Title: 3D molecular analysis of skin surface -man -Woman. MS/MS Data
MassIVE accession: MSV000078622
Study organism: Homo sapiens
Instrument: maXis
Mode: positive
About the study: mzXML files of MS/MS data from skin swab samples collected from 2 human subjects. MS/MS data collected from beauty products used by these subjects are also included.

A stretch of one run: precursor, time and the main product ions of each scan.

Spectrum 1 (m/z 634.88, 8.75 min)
87.22 30
158.09 27
226.95 44
294.94 27
324.27 10
362.54 17
362.92 100
366.29 6
378.89 19
403.67 21
429.41 9
430.92 89
430.98 5
432.03 7
497.39 12
498.90 14
566.88 15
567.88 14
568.89 21
597.13 17
632.45 16
633.17 15
634.85 18

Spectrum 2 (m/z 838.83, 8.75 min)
130.60 40
226.95 53
227.96 27
294.93 57
296.87 33
336.88 24
362.92 40
362.93 25
413.26 38
425.88 23
430.91 60
437.89 32
497.33 26
514.87 31
566.91 27
634.88 54
702.87 58
703.85 39
770.84 44
786.72 32
804.88 31
805.38 28
820.16 54
824.79 29
835.81 26
836.06 29
838.84 100
838.91 35

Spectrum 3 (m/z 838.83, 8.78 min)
112.73 20
202.35 23
226.95 100
280.92 21
294.94 37
307.13 33
355.05 20
362.92 79
430.91 31
544.87 20
566.88 23
566.93 37
612.36 21
634.89 40
646.95 20
668.88 23
703.86 20
709.14 20
770.86 35
773.50 27
793.94 28
803.55 30
804.83 21
808.35 30
822.78 20
834.55 28
838.77 24
838.83 27

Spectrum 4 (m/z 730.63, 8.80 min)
96.09 11
99.75 8
112.34 19
211.11 12
226.94 9
309.53 12
312.09 9
338.10 10
356.14 12
360.32 12
362.91 19
390.87 16
393.30 100
393.46 11
394.30 37
395.30 13
396.31 11
399.88 13
430.90 9
526.50 10
556.86 9
636.77 10
714.68 9
728.03 9
728.50 13
728.86 13
730.48 13
730.72 9

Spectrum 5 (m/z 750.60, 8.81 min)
158.96 9
189.01 10
197.12 11
203.72 12
226.95 31
302.13 15
310.92 10
353.37 18
360.33 12
362.93 11
405.85 12
409.31 12
413.27 100
414.27 34
414.42 16
415.28 10
431.28 14
479.18 12
492.80 12
669.20 12
679.46 10
686.18 11
695.35 15
709.38 10
711.39 17
728.76 13
750.49 11
750.54 12

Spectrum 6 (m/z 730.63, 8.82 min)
110.16 19
232.73 31
255.06 20
264.45 14
280.35 16
282.90 14
320.87 17
337.11 35
338.11 20
360.32 18
362.94 15
392.21 23
393.30 100
394.12 16
394.30 56
395.32 44
405.99 15
430.91 19
435.11 15
456.84 34
457.85 20
475.97 14
541.30 18
566.88 20
678.42 22
694.82 17
727.46 14
728.49 17

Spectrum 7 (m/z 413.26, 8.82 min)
174.47 16
225.87 15
241.86 12
251.21 15
256.41 17
266.00 16
301.70 14
332.42 15
343.91 12
374.31 15
387.39 5
395.57 7
409.22 4
410.76 16
411.31 18
411.34 26
412.89 7
413.11 17
413.26 100
413.36 17

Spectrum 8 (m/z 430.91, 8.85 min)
79.06 12
90.98 10
98.84 2
155.26 13
157.08 19
158.96 31
167.14 17
216.88 9
226.38 18
226.95 100
260.92 12
294.95 8
295.94 11
340.34 14
362.92 10
366.12 9
429.32 12
431.26 8

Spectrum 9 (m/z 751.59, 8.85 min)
176.38 19
226.95 15
227.95 14
260.52 16
277.09 18
301.13 18
337.12 19
360.32 14
365.13 34
365.18 22
413.27 100
414.26 16
414.30 27
460.88 21
463.21 16
479.26 20
488.87 23
625.41 27
685.44 22
709.37 19
711.41 17
717.95 25
727.28 21
732.07 31
747.98 20
748.86 24
751.40 23
751.46 24

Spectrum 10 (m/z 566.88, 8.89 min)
96.69 24
108.91 11
120.09 19
158.96 42
187.94 24
225.18 15
226.95 100
228.26 10
228.96 21
259.43 9
294.94 22
295.47 7
362.92 86
363.93 18
367.76 8
372.62 6
430.91 22
431.92 16
432.85 7
449.27 10
461.85 7
482.70 8
501.47 20
517.46 14
527.79 18
542.97 18
565.28 8
566.89 25

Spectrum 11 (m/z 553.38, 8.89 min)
111.08 12
177.67 7
199.16 8
205.96 8
213.16 10
214.16 20
226.95 11
227.95 9
269.15 11
302.69 11
420.88 12
442.16 10
463.28 9
481.81 10
488.91 7
498.91 19
515.49 6
542.40 10
550.62 12
550.63 10
550.70 7
551.31 9
551.42 10
551.63 19
551.88 11
553.33 17
553.38 100
553.69 11

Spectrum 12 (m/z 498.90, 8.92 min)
96.59 21
158.96 35
179.79 24
217.05 32
222.56 17
226.95 100
227.95 18
229.04 5
233.48 15
294.95 22
314.28 15
315.40 18
326.49 10
358.45 8
360.31 12
360.91 15
362.93 22
365.32 8
368.61 7
406.25 9
497.32 13
